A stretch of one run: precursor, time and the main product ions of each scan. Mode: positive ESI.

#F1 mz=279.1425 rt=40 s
peaks = [
    (250.1490, 7),
    (249.1499, 6),
    (243.0756, 7),
    (242.0480, 10),
    (190.9978, 7),
    (151.0307, 8),
    (150.0253, 14),
    (149.0714, 6),
    (149.0229, 100),
    (138.9830, 7),
    (136.0746, 24),
    (132.9547, 7),
    (121.0280, 9),
    (119.0458, 7)
]

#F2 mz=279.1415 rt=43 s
peaks = [
    (249.1496, 5),
    (248.1506, 4),
    (246.0748, 4),
    (234.1339, 9),
    (171.9210, 4),
    (169.0143, 4),
    (150.0263, 12),
    (149.0224, 100),
    (146.0614, 9),
    (136.0758, 21),
    (123.0855, 4),
    (122.0389, 4),
    (121.0297, 9),
    (120.0467, 6)
]

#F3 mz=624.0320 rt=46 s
peaks = [
    (624.0338, 2),
    (622.0301, 100),
    (558.0174, 4),
    (541.0101, 2),
    (540.0069, 12),
    (477.9900, 8),
    (475.9944, 4),
    (455.9833, 4),
    (415.9711, 4),
    (413.9782, 4),
    (393.9684, 5),
    (331.9529, 3)
]

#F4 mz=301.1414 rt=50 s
peaks = [
    (223.0543, 26),
    (222.0614, 13),
    (221.0592, 45),
    (219.0422, 7),
    (206.0287, 9),
    (204.0318, 15),
    (187.0950, 13),
    (186.0890, 100),
    (185.0819, 58),
    (169.0632, 10),
    (158.0707, 6),
    (109.0665, 7),
    (108.0672, 28),
    (107.0612, 7)
]

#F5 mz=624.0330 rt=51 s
peaks = [
    (624.0303, 3),
    (622.0294, 100),
    (558.0137, 4),
    (541.0043, 2),
    (540.0049, 16),
    (477.9894, 7),
    (475.9957, 3),
    (455.9860, 4),
    (415.9713, 3),
    (413.9699, 4),
    (393.9675, 5),
    (351.9637, 3),
    (331.9501, 3)
]

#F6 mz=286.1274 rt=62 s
peaks = [
    (269.1079, 24),
    (268.0956, 27),
    (207.0143, 21),
    (192.0645, 43),
    (178.1673, 20),
    (166.0506, 49),
    (150.9810, 34),
    (148.0379, 100),
    (144.1020, 19),
    (120.0420, 36),
    (117.9574, 19),
    (115.0588, 18),
    (97.0625, 18),
    (74.9486, 20)
]

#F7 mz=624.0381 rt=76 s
peaks = [
    (624.0303, 3),
    (622.0288, 100),
    (558.0186, 5),
    (541.0052, 2),
    (540.0046, 14),
    (477.9894, 6),
    (475.9931, 4),
    (455.9874, 4),
    (415.9711, 2),
    (413.9763, 3),
    (393.9710, 4),
    (331.9518, 3),
    (289.9393, 2)
]

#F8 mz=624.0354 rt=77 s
peaks = [
    (624.0311, 3),
    (622.0297, 100),
    (558.0173, 6),
    (541.0088, 2),
    (540.0057, 13),
    (477.9885, 8),
    (475.9956, 3),
    (455.9839, 3),
    (415.9699, 3),
    (413.9749, 3),
    (393.9673, 5),
    (331.9545, 4),
    (290.9265, 2)
]

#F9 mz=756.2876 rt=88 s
peaks = [
    (529.0522, 11),
    (518.1959, 14),
    (505.7816, 11),
    (474.4012, 12),
    (469.6766, 10),
    (460.1387, 33),
    (374.0506, 12),
    (301.0552, 13),
    (299.0924, 21),
    (298.0906, 100),
    (244.0980, 11),
    (203.0885, 19),
    (173.0956, 14),
    (148.0280, 10)
]

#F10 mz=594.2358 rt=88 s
peaks = [
    (434.9961, 13),
    (416.9962, 14),
    (327.1903, 15),
    (298.0930, 100),
    (280.0833, 13),
    (257.0152, 14),
    (232.0596, 31),
    (208.0576, 24),
    (202.0623, 14),
    (188.0342, 19),
    (185.0785, 15),
    (182.0479, 17),
    (143.0701, 18),
    (97.0267, 17)
]

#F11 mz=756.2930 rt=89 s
peaks = [
    (499.3159, 12),
    (483.0065, 11),
    (452.1509, 12),
    (423.0764, 12),
    (414.4085, 13),
    (365.9563, 12),
    (340.9886, 12),
    (299.0926, 14),
    (298.0920, 100),
    (262.0637, 19),
    (221.1147, 13),
    (178.0544, 11),
    (145.0540, 11),
    (143.0711, 20)
]

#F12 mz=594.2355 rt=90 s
peaks = [
    (415.0052, 14),
    (410.0255, 14),
    (399.0473, 12),
    (398.9907, 21),
    (334.0573, 13),
    (299.0905, 23),
    (298.0915, 100),
    (280.0813, 28),
    (262.0680, 14),
    (250.0671, 13),
    (178.0486, 23),
    (164.0302, 20),
    (160.0391, 17),
    (113.0585, 19)
]

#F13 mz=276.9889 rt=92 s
peaks = [
    (234.1314, 10),
    (210.9870, 10),
    (209.9815, 17),
    (196.0942, 7),
    (194.0136, 14),
    (191.9759, 18),
    (189.9555, 8),
    (187.1195, 7),
    (182.0371, 7),
    (181.9878, 12),
    (166.9813, 7),
    (163.9813, 13),
    (163.9208, 7),
    (149.0219, 100)
]

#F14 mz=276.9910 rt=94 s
peaks = [
    (235.1338, 7),
    (228.0030, 8),
    (217.9994, 7),
    (209.9824, 13),
    (195.9709, 8),
    (194.0105, 7),
    (191.9736, 20),
    (188.0044, 6),
    (181.9908, 8),
    (170.0676, 6),
    (164.0311, 11),
    (163.9773, 11),
    (149.0221, 100),
    (121.0277, 8)
]

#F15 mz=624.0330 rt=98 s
peaks = [
    (624.0322, 3),
    (622.0300, 100),
    (558.0138, 6),
    (541.0090, 2),
    (540.0043, 15),
    (477.9893, 7),
    (475.9894, 4),
    (455.9871, 4),
    (415.9725, 3),
    (413.9767, 3),
    (393.9687, 5),
    (331.9559, 3)
]

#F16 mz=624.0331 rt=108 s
peaks = [
    (624.0380, 4),
    (622.0304, 100),
    (558.0175, 8),
    (541.0065, 3),
    (540.0067, 18),
    (477.9880, 7),
    (475.9937, 4),
    (455.9865, 4),
    (415.9709, 3),
    (413.9791, 4),
    (393.9717, 4),
    (351.9641, 3),
    (331.9521, 2),
    (289.9425, 2)
]

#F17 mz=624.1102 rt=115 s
peaks = [
    (622.0281, 100),
    (558.0145, 6),
    (541.0063, 3),
    (540.0054, 19),
    (477.9859, 7),
    (475.9904, 4),
    (455.9860, 5),
    (447.0717, 2),
    (415.9745, 3),
    (413.9742, 2),
    (393.9671, 5),
    (385.0707, 2),
    (351.9570, 4),
    (290.9307, 3)
]

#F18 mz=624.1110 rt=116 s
peaks = [
    (622.0291, 100),
    (558.0157, 8),
    (541.0090, 2),
    (540.0058, 15),
    (477.9849, 7),
    (475.9905, 3),
    (455.9841, 3),
    (415.9702, 2),
    (413.9769, 3),
    (393.9689, 5),
    (385.0728, 2)
]

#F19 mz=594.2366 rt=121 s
peaks = [
    (299.0943, 27),
    (298.0900, 100),
    (297.0463, 10),
    (281.0836, 13),
    (280.0840, 14),
    (202.0595, 11),
    (196.0580, 19),
    (190.0482, 11),
    (178.0487, 11),
    (166.0509, 12),
    (155.0692, 12),
    (143.0714, 19),
    (125.0648, 10),
    (113.0577, 13)
]

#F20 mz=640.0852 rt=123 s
peaks = [
    (448.0394, 21),
    (446.0296, 27),
    (445.0291, 91),
    (444.0293, 22),
    (427.0210, 69),
    (401.0378, 38),
    (385.0171, 26),
    (384.0328, 22),
    (383.0326, 100),
    (269.9919, 27),
    (267.9864, 33),
    (251.9769, 25),
    (196.0597, 36),
    (178.0483, 22)
]

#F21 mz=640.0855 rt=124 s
peaks = [
    (482.9833, 10),
    (446.0326, 39),
    (445.0302, 100),
    (429.0142, 11),
    (428.0250, 13),
    (427.0227, 72),
    (401.0450, 32),
    (384.0337, 16),
    (383.0305, 85),
    (267.9949, 10),
    (249.9808, 10),
    (196.0599, 20),
    (178.0488, 24),
    (134.0614, 16)
]

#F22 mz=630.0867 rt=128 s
peaks = [
    (500.9879, 27),
    (490.9871, 14),
    (482.9776, 19),
    (454.0368, 13),
    (453.0410, 13),
    (440.1142, 14),
    (416.0639, 14),
    (319.0712, 15),
    (240.0228, 54),
    (196.0598, 100),
    (196.0293, 17),
    (179.0492, 24),
    (178.0473, 39),
    (136.0380, 16)
]

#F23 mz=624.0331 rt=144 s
peaks = [
    (624.0314, 3),
    (622.0292, 100),
    (558.0195, 7),
    (541.0110, 2),
    (540.0044, 14),
    (477.9878, 7),
    (475.9924, 3),
    (455.9904, 4),
    (415.9688, 3),
    (413.9765, 3),
    (393.9714, 4)
]

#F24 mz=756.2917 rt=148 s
peaks = [
    (597.2439, 10),
    (521.9254, 11),
    (518.2373, 10),
    (518.1810, 12),
    (462.1079, 10),
    (333.3200, 12),
    (316.1007, 13),
    (298.0924, 100),
    (280.0763, 29),
    (262.0727, 13),
    (232.0611, 20),
    (220.0517, 12),
    (197.0527, 10),
    (143.0736, 13)
]

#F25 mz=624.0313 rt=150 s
peaks = [
    (624.0298, 3),
    (622.0283, 100),
    (558.0156, 5),
    (541.0059, 2),
    (540.0058, 14),
    (477.9897, 8),
    (475.9952, 3),
    (455.9855, 4),
    (415.9722, 3),
    (413.9743, 3),
    (393.9709, 6),
    (353.9509, 2),
    (331.9536, 2)
]

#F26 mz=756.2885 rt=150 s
peaks = [
    (616.1748, 11),
    (518.1694, 10),
    (487.9482, 10),
    (453.4154, 10),
    (440.1514, 10),
    (316.1090, 11),
    (299.0868, 10),
    (298.0905, 100),
    (280.0774, 20),
    (185.0805, 16),
    (178.0486, 18),
    (143.0658, 20),
    (115.0374, 11),
    (97.0292, 11)
]

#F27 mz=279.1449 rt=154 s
peaks = [
    (259.1133, 19),
    (234.1267, 12),
    (214.0914, 8),
    (192.0305, 9),
    (186.1346, 7),
    (174.0240, 10),
    (162.0543, 7),
    (159.0919, 7),
    (150.0265, 8),
    (149.0232, 100),
    (136.0437, 6),
    (121.0274, 10),
    (120.0457, 21),
    (116.0011, 8)
]

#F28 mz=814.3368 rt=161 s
peaks = [
    (518.1890, 10),
    (356.1396, 9),
    (316.1006, 10),
    (300.0839, 10),
    (299.0936, 28),
    (298.1581, 11),
    (298.0903, 100),
    (280.0880, 18),
    (262.0674, 9),
    (203.0934, 13),
    (180.0632, 12),
    (166.0462, 21),
    (145.0970, 8),
    (143.0686, 9)
]

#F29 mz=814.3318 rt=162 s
peaks = [
    (519.1884, 12),
    (518.1758, 17),
    (333.0723, 12),
    (316.0987, 34),
    (300.0845, 14),
    (299.0948, 23),
    (298.0917, 100),
    (280.0847, 30),
    (244.0557, 17),
    (203.0891, 12),
    (185.0780, 29),
    (154.0468, 12),
    (143.0711, 16),
    (101.0606, 16)
]

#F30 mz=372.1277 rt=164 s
peaks = [
    (352.0911, 100),
    (334.0815, 89),
    (324.0981, 45),
    (262.0626, 35),
    (236.0518, 42),
    (232.0602, 49),
    (218.0453, 49),
    (214.0456, 36),
    (204.0259, 27),
    (176.0335, 37),
    (164.0339, 42),
    (160.0385, 82),
    (148.0387, 30),
    (134.0613, 30)
]

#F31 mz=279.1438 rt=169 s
peaks = [
    (260.1037, 8),
    (234.1277, 8),
    (222.0821, 9),
    (160.0703, 9),
    (156.9895, 7),
    (150.0264, 10),
    (149.0236, 100),
    (148.0668, 8),
    (148.0408, 8),
    (146.0660, 7),
    (133.0991, 8),
    (121.0300, 7),
    (115.0802, 7),
    (115.0268, 7)
]

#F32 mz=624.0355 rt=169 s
peaks = [
    (622.0285, 100),
    (558.0156, 6),
    (541.0084, 3),
    (540.0056, 20),
    (477.9897, 5),
    (475.9937, 4),
    (457.9857, 3),
    (455.9843, 3),
    (415.9696, 3),
    (413.9757, 4),
    (393.9683, 5),
    (351.9628, 2),
    (331.9540, 4),
    (289.9417, 3)
]

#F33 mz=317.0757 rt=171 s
peaks = [
    (299.0621, 63),
    (297.1228, 16),
    (297.0480, 22),
    (281.0545, 100),
    (279.0395, 53),
    (251.0444, 15),
    (237.0610, 14),
    (224.0494, 16),
    (207.0554, 13),
    (146.0218, 28),
    (137.0425, 13),
    (136.0397, 42),
    (118.0260, 17),
    (108.0458, 13)
]

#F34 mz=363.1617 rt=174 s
peaks = [
    (363.1624, 100),
    (305.1599, 35),
    (289.1100, 14),
    (242.0913, 17),
    (237.0671, 13),
    (236.8682, 13),
    (216.0862, 16),
    (206.9830, 14),
    (183.0100, 13),
    (178.0658, 14),
    (147.0744, 13),
    (146.0180, 18),
    (129.1049, 12),
    (124.0355, 14)
]

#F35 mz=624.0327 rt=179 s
peaks = [
    (624.0375, 4),
    (622.0298, 100),
    (558.0144, 5),
    (541.0073, 4),
    (540.0049, 14),
    (477.9881, 6),
    (475.9966, 5),
    (455.9861, 2),
    (413.9763, 4),
    (393.9690, 4),
    (351.9608, 2),
    (331.9515, 3),
    (289.9422, 3)
]

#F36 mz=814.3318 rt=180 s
peaks = [
    (518.1851, 11),
    (316.1075, 24),
    (299.0945, 10),
    (298.0912, 100),
    (280.0788, 23),
    (262.0752, 11),
    (243.1271, 15),
    (232.0594, 21),
    (185.0735, 14),
    (166.0468, 15),
    (154.0530, 12),
    (143.0689, 43),
    (113.0612, 11),
    (111.0434, 12)
]

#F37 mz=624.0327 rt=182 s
peaks = [
    (624.0341, 3),
    (622.0288, 100),
    (558.0131, 5),
    (541.0096, 2),
    (540.0036, 17),
    (477.9883, 7),
    (475.9927, 4),
    (455.9871, 3),
    (415.9681, 2),
    (413.9779, 3),
    (393.9679, 4),
    (331.9516, 3)
]

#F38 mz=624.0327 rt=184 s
peaks = [
    (624.0359, 3),
    (622.0286, 100),
    (558.0162, 6),
    (541.0060, 3),
    (540.0054, 17),
    (477.9901, 6),
    (475.9904, 2),
    (455.9864, 3),
    (415.9720, 3),
    (413.9767, 3),
    (393.9672, 4),
    (351.9575, 2),
    (331.9535, 4),
    (289.9431, 3)
]

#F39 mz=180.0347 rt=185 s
peaks = [
    (180.0344, 10),
    (167.0091, 15),
    (166.0156, 13),
    (165.0114, 63),
    (164.8229, 7),
    (159.0909, 8),
    (141.9701, 7),
    (139.0081, 8),
    (137.0702, 7),
    (137.0155, 100),
    (132.0759, 8),
    (113.9608, 8),
    (110.0071, 8),
    (105.0865, 8)
]

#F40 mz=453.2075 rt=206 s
peaks = [
    (451.2140, 100),
    (394.2162, 10),
    (393.2115, 46),
    (317.1132, 9),
    (304.0862, 9),
    (299.1079, 15),
    (267.1176, 8),
    (265.1202, 7),
    (227.1028, 8),
    (210.0596, 10),
    (185.0827, 7),
    (146.1018, 8),
    (136.0776, 10),
    (120.0800, 7)
]

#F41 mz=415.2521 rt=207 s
peaks = [
    (277.1183, 17),
    (275.1228, 10),
    (274.1257, 33),
    (273.1219, 100),
    (261.0935, 11),
    (260.0902, 52),
    (256.1103, 11),
    (255.1143, 31),
    (202.1060, 14),
    (200.0700, 22),
    (168.0649, 17),
    (138.0904, 31),
    (124.0753, 14),
    (108.0425, 10)
]

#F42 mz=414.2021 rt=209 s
peaks = [
    (394.0083, 26),
    (277.1201, 20),
    (274.1242, 35),
    (273.1651, 19),
    (273.1228, 100),
    (272.1199, 18),
    (260.0904, 74),
    (255.1112, 21),
    (228.1362, 20),
    (214.0863, 20),
    (200.0692, 31),
    (139.0951, 26),
    (138.0889, 47),
    (136.0709, 19)
]

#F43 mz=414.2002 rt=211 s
peaks = [
    (396.1064, 11),
    (274.1156, 12),
    (273.1218, 100),
    (272.1445, 12),
    (260.0912, 37),
    (255.1047, 24),
    (231.1515, 12),
    (195.1185, 14),
    (194.0813, 17),
    (158.0941, 18),
    (156.0072, 17),
    (149.0576, 11),
    (138.0895, 20),
    (136.0735, 18)
]

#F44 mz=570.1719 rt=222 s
peaks = [
    (568.2978, 15),
    (567.2765, 25),
    (317.0731, 50),
    (299.0649, 35),
    (287.0142, 18),
    (286.0269, 19),
    (285.0181, 46),
    (254.1006, 63),
    (236.0933, 18),
    (229.0319, 13),
    (203.0723, 15),
    (157.0141, 18),
    (156.0112, 100),
    (130.0181, 14)
]

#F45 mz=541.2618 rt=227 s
peaks = [
    (541.2582, 100),
    (521.1484, 15),
    (454.0927, 18),
    (407.1485, 16),
    (392.1993, 17),
    (323.1003, 16),
    (323.0646, 16),
    (299.0965, 16),
    (286.0373, 16),
    (225.1079, 15),
    (220.0458, 15),
    (215.1375, 24),
    (208.0392, 17),
    (177.1093, 16)
]

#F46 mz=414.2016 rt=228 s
peaks = [
    (277.1169, 29),
    (274.1208, 24),
    (273.1218, 100),
    (261.0968, 7),
    (260.0905, 56),
    (256.1135, 12),
    (255.1117, 31),
    (232.0934, 6),
    (200.0690, 18),
    (169.0729, 7),
    (168.0641, 30),
    (138.0909, 85),
    (124.0759, 20),
    (108.0439, 16)
]

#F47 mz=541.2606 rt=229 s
peaks = [
    (541.2641, 13),
    (539.2672, 100),
    (482.2515, 7),
    (481.2646, 21),
    (426.1278, 3),
    (374.1082, 3),
    (365.7008, 3),
    (357.0297, 3),
    (326.1053, 3),
    (296.1331, 3),
    (238.9683, 3),
    (157.1015, 3),
    (152.0478, 3),
    (100.0521, 3)
]

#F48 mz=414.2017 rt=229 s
peaks = [
    (277.1182, 23),
    (274.1175, 8),
    (273.1208, 100),
    (261.0946, 9),
    (260.0899, 45),
    (256.1133, 7),
    (255.1134, 19),
    (200.0697, 8),
    (168.0631, 15),
    (157.0762, 8),
    (139.0923, 7),
    (138.0898, 49),
    (124.0736, 6),
    (108.0434, 13)
]

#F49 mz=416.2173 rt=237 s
peaks = [
    (274.1265, 26),
    (273.1229, 100),
    (260.1037, 6),
    (260.0835, 6),
    (257.0904, 6),
    (256.1152, 8),
    (255.1121, 27),
    (200.0696, 6),
    (182.0802, 8),
    (157.1312, 7),
    (141.1000, 8),
    (138.0915, 8),
    (129.1043, 7),
    (120.0815, 6)
]

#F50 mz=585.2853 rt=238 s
peaks = [
    (583.2951, 100),
    (583.1206, 4),
    (526.2805, 4),
    (525.2902, 10),
    (418.1885, 4),
    (417.1242, 4),
    (369.1193, 4),
    (256.0848, 5),
    (226.1323, 4),
    (218.0837, 4),
    (187.1105, 4),
    (147.1132, 4),
    (138.0892, 8),
    (136.0752, 5)
]

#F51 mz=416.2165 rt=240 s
peaks = [
    (414.1899, 11),
    (377.1169, 12),
    (299.1123, 12),
    (289.9640, 10),
    (274.1270, 31),
    (273.1218, 100),
    (260.1052, 12),
    (255.1154, 24),
    (253.1318, 10),
    (227.1219, 16),
    (194.9935, 10),
    (173.1191, 12),
    (170.0726, 10),
    (120.0796, 10)
]

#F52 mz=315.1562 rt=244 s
peaks = [
    (315.1559, 96),
    (293.1425, 45),
    (277.0967, 100),
    (251.0809, 75),
    (249.1175, 25),
    (233.0693, 81),
    (218.0984, 32),
    (207.0496, 57),
    (196.0866, 42),
    (189.0447, 71),
    (163.0279, 44),
    (161.0639, 60),
    (145.0169, 88),
    (123.0449, 39)
]

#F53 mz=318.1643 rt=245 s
peaks = [
    (300.0913, 43),
    (281.0887, 42),
    (228.1002, 35),
    (206.0790, 29),
    (206.0073, 29),
    (186.0740, 26),
    (178.0504, 27),
    (165.0540, 31),
    (148.0507, 26),
    (139.0485, 28),
    (136.0379, 30),
    (124.0431, 33),
    (123.0434, 100),
    (111.0433, 37)
]

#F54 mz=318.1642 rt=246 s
peaks = [
    (301.1520, 43),
    (299.0977, 29),
    (277.0833, 38),
    (257.1642, 44),
    (247.1367, 37),
    (246.1351, 90),
    (240.1266, 29),
    (231.1089, 48),
    (228.1198, 35),
    (190.0839, 32),
    (164.0670, 45),
    (138.0751, 28),
    (137.0493, 42),
    (123.0451, 100)
]

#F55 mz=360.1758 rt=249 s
peaks = [
    (360.1803, 8),
    (358.1627, 7),
    (357.6648, 6),
    (347.1662, 7),
    (337.2026, 6),
    (336.1496, 6),
    (208.0591, 6),
    (181.0691, 19),
    (180.0647, 64),
    (163.0579, 15),
    (162.0538, 100),
    (136.0807, 6),
    (134.0606, 17),
    (120.0805, 9)
]

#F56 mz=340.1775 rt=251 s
peaks = [
    (340.1726, 50),
    (338.1660, 46),
    (337.6721, 100),
    (325.0775, 56),
    (322.1270, 38),
    (315.1562, 46),
    (307.0728, 90),
    (277.0957, 33),
    (251.0793, 32),
    (233.0662, 55),
    (189.0415, 32),
    (161.0632, 33),
    (145.0184, 36),
    (100.9900, 33)
]

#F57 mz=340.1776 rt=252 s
peaks = [
    (337.6747, 100),
    (324.2050, 59),
    (322.1219, 43),
    (319.6649, 44),
    (318.2165, 46),
    (307.0770, 80),
    (292.1237, 42),
    (251.0824, 52),
    (233.0729, 62),
    (195.0615, 58),
    (179.1290, 56),
    (177.1171, 46),
    (160.0739, 78),
    (145.0147, 56)
]

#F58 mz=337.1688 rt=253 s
peaks = [
    (337.1679, 71),
    (321.1226, 32),
    (277.0962, 28),
    (233.0677, 100),
    (207.0524, 30),
    (196.0863, 34),
    (189.0423, 48),
    (183.0787, 31),
    (177.1117, 30),
    (174.0741, 26),
    (164.0689, 45),
    (163.0273, 43),
    (145.0154, 51),
    (133.0885, 26)
]

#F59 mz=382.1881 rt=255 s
peaks = [
    (382.1877, 100),
    (380.1782, 10),
    (379.6851, 12),
    (376.2055, 10),
    (367.0800, 14),
    (349.1847, 12),
    (349.0805, 26),
    (348.1687, 15),
    (233.0700, 13),
    (183.0806, 12),
    (163.0593, 13),
    (135.0282, 11),
    (120.0786, 12),
    (99.0432, 10)
]

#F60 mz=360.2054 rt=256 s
peaks = [
    (337.1700, 51),
    (277.0981, 58),
    (251.0771, 43),
    (233.0670, 48),
    (207.0521, 44),
    (189.0406, 43),
    (180.0641, 39),
    (177.1141, 57),
    (162.0532, 100),
    (161.0649, 63),
    (133.0861, 47),
    (122.0615, 41),
    (111.0424, 50),
    (99.0433, 56)
]

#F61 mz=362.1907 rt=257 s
peaks = [
    (362.1902, 100),
    (360.1825, 26),
    (359.6844, 39),
    (277.0942, 27),
    (251.0758, 27),
    (233.0691, 26),
    (189.0421, 28),
    (180.0644, 35),
    (177.1120, 26),
    (173.0697, 17),
    (162.0564, 51),
    (161.0640, 18),
    (111.0436, 16),
    (99.0431, 17)
]

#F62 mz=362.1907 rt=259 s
peaks = [
    (362.1935, 100),
    (360.1847, 32),
    (359.6757, 52),
    (316.1565, 17),
    (287.1418, 25),
    (278.1012, 18),
    (277.0945, 29),
    (251.0792, 21),
    (233.0679, 53),
    (180.0627, 21),
    (162.0555, 34),
    (142.0318, 18),
    (133.0855, 24),
    (123.0455, 29)
]

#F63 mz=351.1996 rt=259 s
peaks = [
    (331.1633, 49),
    (286.1853, 42),
    (242.0410, 50),
    (237.0607, 35),
    (204.2437, 42),
    (186.0591, 35),
    (178.1584, 34),
    (177.1111, 47),
    (176.1055, 36),
    (159.0455, 46),
    (153.0322, 36),
    (147.0405, 45),
    (133.0824, 100),
    (131.0658, 39)
]

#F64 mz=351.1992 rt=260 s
peaks = [
    (349.1837, 48),
    (309.1274, 65),
    (254.0276, 41),
    (253.1793, 41),
    (242.0448, 49),
    (214.0254, 42),
    (153.0913, 41),
    (144.0772, 63),
    (140.0912, 47),
    (135.1178, 68),
    (133.0826, 100),
    (131.0613, 44),
    (122.0605, 40),
    (120.0782, 59)
]

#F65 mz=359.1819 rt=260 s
peaks = [
    (359.1820, 100),
    (321.1197, 28),
    (313.1015, 44),
    (277.0934, 87),
    (251.0848, 44),
    (233.0712, 56),
    (227.1038, 38),
    (196.0813, 35),
    (180.0646, 30),
    (174.0760, 29),
    (162.0547, 55),
    (145.0178, 40),
    (133.0863, 32),
    (123.0432, 38)
]

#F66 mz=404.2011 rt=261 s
peaks = [
    (404.2012, 100),
    (402.1999, 7),
    (401.6957, 13),
    (392.1928, 8),
    (391.1959, 8),
    (388.1004, 8),
    (375.1974, 8),
    (349.1821, 9),
    (347.1667, 19),
    (305.1611, 10),
    (207.0537, 10),
    (206.0799, 8),
    (145.0154, 7),
    (99.0420, 10)
]

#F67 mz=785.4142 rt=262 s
peaks = [
    (785.4139, 100),
    (783.3699, 1),
    (774.2814, 1),
    (765.4993, 1),
    (688.5992, 1),
    (624.9264, 1),
    (438.1675, 1),
    (349.1708, 1),
    (317.1080, 1),
    (175.0970, 1),
    (156.0693, 1),
    (155.0735, 1),
    (134.0831, 1),
    (133.0833, 1)
]

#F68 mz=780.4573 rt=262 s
peaks = [
    (764.4372, 18),
    (763.4285, 38),
    (331.1761, 17),
    (243.1213, 24),
    (239.1490, 18),
    (217.1093, 20),
    (195.1183, 37),
    (177.1104, 48),
    (175.0968, 29),
    (173.0780, 27),
    (156.0732, 19),
    (155.0676, 48),
    (133.0854, 100),
    (129.0549, 16)
]

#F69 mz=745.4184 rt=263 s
peaks = [
    (745.4199, 100),
    (177.1125, 1)
]

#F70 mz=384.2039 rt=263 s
peaks = [
    (384.2019, 100),
    (382.1972, 14),
    (381.6933, 22),
    (359.6859, 6),
    (347.0998, 6),
    (277.0972, 6),
    (251.0808, 9),
    (233.0709, 14),
    (189.0431, 8),
    (177.1120, 11),
    (163.0304, 8),
    (145.0161, 6),
    (144.0761, 6),
    (133.0858, 9)
]

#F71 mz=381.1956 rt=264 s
peaks = [
    (381.1960, 100),
    (359.1856, 28),
    (321.1230, 14),
    (277.0956, 29),
    (251.0795, 16),
    (240.1108, 17),
    (233.0686, 43),
    (207.0545, 23),
    (196.0830, 20),
    (189.0421, 14),
    (177.1117, 16),
    (161.0650, 13),
    (145.0180, 20),
    (133.0842, 32)
]

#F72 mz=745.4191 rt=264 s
peaks = [
    (745.4195, 100),
    (743.3741, 1),
    (742.3853, 1),
    (317.1163, 1),
    (227.1106, 1),
    (133.0851, 1),
    (120.0818, 1)
]

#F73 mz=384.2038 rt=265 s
peaks = [
    (384.2027, 100),
    (382.1999, 8),
    (381.6970, 17),
    (381.1908, 17),
    (359.1736, 7),
    (347.0987, 14),
    (347.0674, 8),
    (313.0398, 7),
    (251.0798, 8),
    (233.0690, 10),
    (189.0422, 13),
    (177.1115, 11),
    (176.0712, 7),
    (133.0866, 14)
]

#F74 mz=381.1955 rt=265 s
peaks = [
    (381.1952, 100),
    (359.6879, 22),
    (359.1770, 25),
    (321.1182, 22),
    (277.0947, 23),
    (251.0784, 33),
    (233.0703, 39),
    (218.0973, 39),
    (207.0523, 31),
    (196.0872, 32),
    (189.0465, 45),
    (161.0647, 24),
    (145.0151, 24),
    (133.0846, 56)
]

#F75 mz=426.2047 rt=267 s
peaks = [
    (423.7088, 25),
    (423.2092, 31),
    (419.2151, 33),
    (395.1842, 46),
    (394.1764, 100),
    (391.1902, 34),
    (350.1832, 26),
    (305.1567, 36),
    (287.1489, 24),
    (271.1275, 23),
    (260.1124, 38),
    (257.0867, 27),
    (233.0669, 23),
    (225.0762, 23)
]

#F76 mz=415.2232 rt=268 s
peaks = [
    (393.2046, 55),
    (391.1942, 67),
    (375.2005, 29),
    (349.1785, 64),
    (348.1786, 23),
    (347.1670, 100),
    (331.1717, 53),
    (305.1546, 56),
    (177.1130, 43),
    (155.0687, 24),
    (144.0771, 31),
    (133.0869, 40),
    (111.0432, 31),
    (99.0423, 30)
]

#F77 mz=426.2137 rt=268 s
peaks = [
    (426.2134, 100),
    (424.6956, 4),
    (424.2162, 5),
    (423.2115, 8),
    (401.6999, 4),
    (394.1704, 11),
    (393.2129, 9),
    (391.2004, 12),
    (375.2000, 10),
    (347.1683, 5),
    (303.1414, 5),
    (213.1037, 6),
    (180.0983, 7),
    (133.0861, 4)
]

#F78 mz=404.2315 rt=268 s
peaks = [
    (381.1938, 78),
    (277.0940, 70),
    (240.1103, 43),
    (233.0673, 39),
    (218.0978, 39),
    (196.0837, 40),
    (189.0429, 69),
    (177.1100, 61),
    (161.0636, 36),
    (144.0764, 77),
    (133.0859, 100),
    (122.0619, 36),
    (111.0435, 35),
    (99.0429, 35)
]

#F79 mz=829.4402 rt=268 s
peaks = [
    (829.4407, 100),
    (827.3177, 2),
    (826.2604, 2),
    (746.9829, 2),
    (456.1874, 2),
    (332.1777, 2),
    (317.1007, 2),
    (305.0204, 2),
    (304.0872, 2),
    (255.1311, 2),
    (244.0961, 2),
    (235.0632, 2),
    (177.1073, 3),
    (155.0699, 2)
]

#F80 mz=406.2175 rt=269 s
peaks = [
    (406.2172, 100),
    (404.2154, 6),
    (403.7107, 8),
    (403.2094, 7),
    (331.1762, 4),
    (277.0933, 4),
    (262.1175, 4),
    (251.0767, 4),
    (233.0688, 4),
    (177.1105, 5),
    (166.0920, 4),
    (163.0271, 5),
    (144.0755, 7),
    (133.0856, 10)
]

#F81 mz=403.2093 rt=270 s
peaks = [
    (403.2077, 100),
    (381.1965, 20),
    (365.1565, 13),
    (321.1226, 18),
    (277.0954, 25),
    (251.0802, 24),
    (240.1120, 13),
    (233.0702, 27),
    (207.0514, 20),
    (196.0859, 22),
    (189.0438, 13),
    (177.1100, 18),
    (174.0742, 12),
    (133.0852, 35)
]

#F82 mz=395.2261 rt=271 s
peaks = [
    (381.1810, 39),
    (375.1886, 19),
    (354.1912, 21),
    (353.1813, 20),
    (339.1618, 16),
    (311.1719, 17),
    (259.1071, 25),
    (243.1188, 17),
    (221.1364, 21),
    (177.1109, 43),
    (166.0866, 17),
    (144.0764, 20),
    (138.0898, 31),
    (133.0845, 100)
]

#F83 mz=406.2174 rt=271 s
peaks = [
    (406.2159, 100),
    (404.2043, 11),
    (403.7091, 10),
    (403.2085, 6),
    (316.1563, 5),
    (279.1039, 5),
    (245.1251, 5),
    (234.0776, 5),
    (233.0686, 11),
    (218.0981, 5),
    (178.1154, 5),
    (177.1081, 7),
    (133.0834, 15),
    (131.0677, 6)
]

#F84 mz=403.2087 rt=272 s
peaks = [
    (403.2088, 100),
    (381.2011, 26),
    (321.1244, 13),
    (277.0928, 21),
    (262.1298, 17),
    (240.1121, 20),
    (233.0695, 37),
    (218.0948, 14),
    (207.0558, 21),
    (196.0833, 16),
    (177.1118, 19),
    (163.0273, 16),
    (161.0643, 12),
    (133.0836, 17)
]

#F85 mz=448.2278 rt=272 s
peaks = [
    (448.2267, 100),
    (446.2218, 6),
    (445.7234, 8),
    (445.2179, 9),
    (437.2327, 4),
    (435.2199, 5),
    (419.2312, 6),
    (393.2126, 7),
    (391.1895, 5),
    (349.1800, 7),
    (347.1664, 5),
    (233.0723, 4),
    (111.0433, 4),
    (99.0433, 4)
]

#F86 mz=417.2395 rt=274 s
peaks = [
    (391.1882, 10),
    (331.1712, 10),
    (287.1466, 13),
    (261.1320, 9),
    (243.1183, 13),
    (221.1381, 13),
    (177.1107, 67),
    (175.0976, 10),
    (166.0878, 11),
    (155.0930, 11),
    (144.0744, 20),
    (133.0848, 100),
    (122.0636, 9),
    (102.0678, 16)
]

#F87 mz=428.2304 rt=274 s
peaks = [
    (428.2314, 100),
    (426.2204, 7),
    (425.7220, 9),
    (425.2201, 6),
    (403.7123, 2),
    (287.1427, 2),
    (277.0961, 4),
    (251.0805, 2),
    (233.0675, 4),
    (207.0548, 2),
    (177.1117, 5),
    (166.0882, 4),
    (144.0773, 3),
    (133.0849, 6)
]

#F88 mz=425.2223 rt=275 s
peaks = [
    (425.2219, 100),
    (403.2094, 16),
    (277.0958, 21),
    (262.1253, 13),
    (251.0784, 14),
    (240.1127, 18),
    (233.0699, 23),
    (218.0976, 12),
    (207.0528, 12),
    (196.0849, 14),
    (189.0436, 12),
    (177.1122, 31),
    (144.0753, 13),
    (133.0853, 38)
]

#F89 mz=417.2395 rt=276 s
peaks = [
    (393.2074, 6),
    (375.1987, 6),
    (331.1700, 8),
    (287.1451, 10),
    (221.1382, 12),
    (217.1022, 9),
    (195.1201, 6),
    (178.1126, 9),
    (177.1122, 48),
    (166.0860, 8),
    (144.0751, 16),
    (134.0897, 6),
    (133.0848, 100),
    (102.0674, 8)
]

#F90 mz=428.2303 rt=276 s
peaks = [
    (428.2299, 100),
    (426.2312, 6),
    (425.7219, 7),
    (425.2232, 11),
    (403.2138, 4),
    (277.0927, 3),
    (259.0882, 3),
    (240.1128, 3),
    (233.0694, 4),
    (207.0546, 5),
    (177.1136, 7),
    (155.0709, 3),
    (144.0751, 5),
    (133.0858, 7)
]

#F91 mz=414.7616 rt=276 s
peaks = [
    (349.1880, 10),
    (287.1463, 10),
    (221.1361, 17),
    (200.1408, 8),
    (178.1120, 9),
    (177.1107, 38),
    (155.0988, 9),
    (146.0900, 9),
    (144.0772, 13),
    (134.0871, 9),
    (133.0846, 100),
    (124.0798, 17),
    (111.0432, 11),
    (102.0682, 26)
]

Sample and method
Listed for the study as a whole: Homo sapiens, Rattus norvegicus
Instrument: maXis
Preparation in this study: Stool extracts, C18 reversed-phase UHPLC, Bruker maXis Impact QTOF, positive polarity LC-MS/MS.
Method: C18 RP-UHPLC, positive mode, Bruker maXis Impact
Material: stool
Data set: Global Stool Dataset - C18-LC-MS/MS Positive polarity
